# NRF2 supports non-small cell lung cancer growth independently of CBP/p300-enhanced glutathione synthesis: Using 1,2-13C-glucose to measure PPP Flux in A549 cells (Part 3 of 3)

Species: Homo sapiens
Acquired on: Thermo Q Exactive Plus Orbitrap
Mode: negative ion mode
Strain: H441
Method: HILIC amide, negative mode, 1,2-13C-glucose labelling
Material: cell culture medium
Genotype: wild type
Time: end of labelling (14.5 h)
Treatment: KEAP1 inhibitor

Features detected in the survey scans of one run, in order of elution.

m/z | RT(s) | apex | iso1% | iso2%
76.968 | 400 | 1.3e5 | - | -
116.923 | 400 | 1.1e5 | - | -
68.013 | 400 | 5.2e5 | - | -
106.040 | 400 | 3.7e5 | - | -
107.024 | 400 | 1.2e5 | - | -
125.899 | 401 | 1.7e5 | - | -
164.011 | 401 | 3.0e5 | - | -
282.795 | 401 | 9.9e4 | - | -
116.923 | 401 | 1.1e5 | - | -
83.024 | 402 | 1.2e6 | - | -
68.013 | 402 | 5.0e5 | - | -
98.023 | 402 | 4.9e5 | - | -
106.040 | 402 | 3.1e5 | - | -
102.018 | 402 | 1.4e5 | - | -
94.979 | 402 | 1.3e6 | - | -
125.899 | 402 | 2.2e5 | - | -
116.968 | 402 | 1.3e5 | - | -
154.994 | 402 | 1.4e5 | - | -
383.567 | 403 | 1.2e5 | - | -
155.063 | 403 | 1.0e5 | - | -
155.007 | 403 | 1.1e5 | - | -
384.724 | 403 | 9.7e4 | - | -
129.055 | 404 | 3.7e5 | - | -
116.933 | 404 | 3.2e5 | - | -
125.899 | 404 | 2.1e5 | - | -
76.969 | 404 | 1.4e5 | - | -
217.011 | 404 | 1.4e5 | - | -
384.389 | 404 | 1.0e5 | - | -
116.933 | 405 | 3.4e5 | - | -
116.969 | 405 | 1.1e5 | - | -
99.924 | 405 | 1.7e5 | - | -
125.899 | 405 | 1.5e5 | - | -
137.939 | 405 | 7.4e5 | - | -
217.011 | 406 | 1.5e5 | - | -
98.023 | 406 | 5.2e5 | - | -
75.007 | 406 | 4.9e5 | - | -
68.013 | 406 | 3.8e5 | - | -
102.018 | 406 | 1.7e5 | - | -
106.040 | 406 | 1.7e5 | - | -
169.876 | 407 | 1.1e5 | - | -
